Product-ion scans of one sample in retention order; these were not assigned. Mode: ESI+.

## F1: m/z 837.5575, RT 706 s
329.2397 100
330.2466 21
397.2269 14
463.3145 5
485.2936 74
486.2993 27
553.2827 9
699.5879 6
769.5140 6
769.5771 11
770.5748 6
792.5468 7
834.4915 5
835.6523 4

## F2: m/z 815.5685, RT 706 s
267.1552 5
329.2395 100
330.2431 17
331.2407 3
463.3153 5
485.2963 36
486.2961 14
487.3021 3
561.4075 4
769.5681 12
770.5422 6
770.5773 5
812.6519 3
813.6690 5

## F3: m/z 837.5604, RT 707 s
329.2411 100
330.2430 22
370.2716 6
397.1893 5
397.2267 9
463.3170 6
485.2941 58
486.2911 27
526.3230 4
553.2876 6
769.5638 9
770.5582 4
791.5469 5
792.5339 4

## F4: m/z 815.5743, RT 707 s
267.1550 4
329.2391 100
330.2420 21
485.2959 37
486.2948 10
561.4143 3
769.5708 16
770.5731 7

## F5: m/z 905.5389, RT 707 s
329.1651 9
329.2390 100
330.2436 22
353.2160 11
397.2339 13
463.3111 11
485.2968 58
486.3010 18
647.4571 8
769.5630 23
770.5761 9
901.6760 23
902.6915 38
903.7128 54

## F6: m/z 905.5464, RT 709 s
329.2406 100
330.2465 13
351.2056 8
397.2258 11
463.3203 9
485.2996 43
486.2979 15
769.5645 15
837.5527 9
901.6844 22
902.6754 26
902.7197 29
903.7230 46
905.5479 12

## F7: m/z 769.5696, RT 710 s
221.1161 14
329.2401 100
330.2425 16
463.3083 4
485.2231 3
485.2986 36
486.3067 10
515.3698 10
516.3910 4
769.5634 4

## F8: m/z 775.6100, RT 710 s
221.1142 66
222.1158 20
225.1091 45
330.2369 16
515.3652 19
516.3766 19
517.3812 19
519.3707 48
520.3682 17
534.4233 18
771.6136 39
772.6183 75
773.6229 61
775.6097 100

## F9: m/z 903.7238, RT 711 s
329.2421 100
330.2432 18
353.2273 14
397.2225 11
463.3175 11
485.3001 53
486.3004 15
647.4626 10
769.5722 17
899.7183 12
900.6763 12
900.7454 15
901.6923 55
903.7248 59

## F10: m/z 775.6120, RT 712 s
204.1375 20
221.1163 37
225.1081 53
515.3686 26
516.3939 24
517.3787 23
519.3762 27
534.4097 20
644.5937 26
771.6214 31
772.4907 17
772.6062 100
773.6116 73
775.6074 90

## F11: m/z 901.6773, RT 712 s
329.2372 95
330.2292 16
351.2230 12
485.2936 39
553.2815 10
645.4633 13
769.5740 17
897.6768 11
898.6198 12
898.6810 30
898.7604 73
899.6796 44
899.7292 51
901.6783 100

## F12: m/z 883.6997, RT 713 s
158.9553 21
333.2029 21
334.1946 9
335.1795 13
335.2193 27
627.4731 20
628.4893 13
629.4609 23
630.4531 10
747.5715 27
880.6260 10
880.6953 15
881.6619 33
883.7061 100

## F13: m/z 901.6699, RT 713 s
329.2393 76
330.2478 18
349.1948 9
351.1999 17
353.2208 18
485.3018 42
486.2988 9
643.4501 10
647.4644 10
769.5619 17
898.7440 37
899.6801 39
899.7321 45
901.6671 100

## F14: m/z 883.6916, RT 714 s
329.2401 19
333.2030 19
334.2040 13
335.2033 21
336.2026 9
627.4590 12
628.4562 18
629.3857 8
629.4476 14
748.5944 7
880.7075 18
881.6113 11
881.6951 25
883.6968 100

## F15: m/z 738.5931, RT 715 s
367.2423 11
599.4882 9
600.4823 9
670.6039 100
671.5247 12
671.6128 56
672.4744 8
672.6295 84
673.4925 8
673.5692 42
673.6215 31
674.5776 14
735.5715 13
736.5799 14

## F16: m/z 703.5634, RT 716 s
125.0053 5
184.0737 100
185.0743 6
226.9530 13
294.9290 7
333.2037 14
335.1533 5
335.2066 46
336.1945 5
336.2222 9
369.3527 7
700.6078 10
701.5591 16
703.5577 33

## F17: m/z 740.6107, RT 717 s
313.2627 9
367.2432 11
455.3004 6
599.4905 9
670.4952 8
670.6038 74
671.6201 25
672.6254 100
673.4813 9
673.5797 71
674.5724 25
675.6037 7
737.5262 6
738.6022 7

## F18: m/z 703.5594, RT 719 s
133.0990 3
184.0731 41
195.0987 4
226.9524 10
333.2026 12
335.2191 100
336.1821 4
336.2206 18
337.1990 3
337.2292 6
701.5429 3
703.5647 61

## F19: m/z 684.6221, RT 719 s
135.1275 4
164.0076 5
329.2424 4
374.3600 4
615.4936 5
667.6197 4
684.6265 100

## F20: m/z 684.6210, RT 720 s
158.9661 2
277.2615 2
482.9614 2
523.4756 2
615.5073 3
684.6219 100

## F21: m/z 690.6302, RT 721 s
120.9723 4
282.2627 4
472.3746 5
688.3760 4
688.4354 5
688.4787 5
688.6249 64
690.6296 100

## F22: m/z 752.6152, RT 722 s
339.2854 6
684.4177 6
684.6248 100
685.5216 7
685.6236 46
686.5654 7
686.6354 7
687.5873 5
688.6248 27
690.6224 5
749.4988 6
749.6213 8
750.5576 7
750.6415 6

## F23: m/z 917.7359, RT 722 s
158.9635 33
226.9487 75
294.9361 11
365.2306 28
659.4555 12
784.4913 21
856.6716 14
856.7075 16
857.7010 14
913.6901 11
914.6492 12
914.7696 10
915.7195 83
917.7328 100

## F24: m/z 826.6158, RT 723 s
146.9772 4
184.0714 7
642.5221 5
688.6155 42
689.6250 20
690.4672 8
690.6432 100
691.5344 4
691.6420 48
692.5817 9
692.6236 8
692.6594 6
823.6411 6
824.6501 8

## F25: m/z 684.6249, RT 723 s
164.0080 2
243.1158 1
249.2135 1
270.9480 1
290.2553 1
684.6235 100

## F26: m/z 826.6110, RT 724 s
146.9808 5
184.0722 6
641.5285 6
645.4952 7
688.5251 8
688.6141 25
689.6194 22
690.4218 6
690.6328 100
691.4800 4
691.6441 53
692.6398 11
823.6922 4
824.6249 6

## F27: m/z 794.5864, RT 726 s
542.4882 7
658.6097 100
659.4740 3
659.6088 41
660.6207 13
666.4813 6
725.5665 4

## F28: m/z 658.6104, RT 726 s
264.2694 1
658.6102 100

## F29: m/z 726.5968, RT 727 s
542.4909 13
543.4750 6
658.4612 4
658.6108 100
659.6133 34
660.6132 16
666.4259 4
666.4902 12
667.4827 5
685.4395 3
686.4346 4

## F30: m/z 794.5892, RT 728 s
184.0759 3
542.4905 14
543.4984 4
649.4539 3
658.5003 10
658.6132 100
659.5493 10
659.6160 47
660.6057 9
666.4835 9
667.4905 4
725.5327 7
725.5665 7
792.4869 5

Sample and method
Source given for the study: animalia
Acquired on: maXis
Preparation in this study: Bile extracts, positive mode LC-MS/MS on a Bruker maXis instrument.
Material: bile
Method: positive mode LC-MS/MS, maXis
Dataset: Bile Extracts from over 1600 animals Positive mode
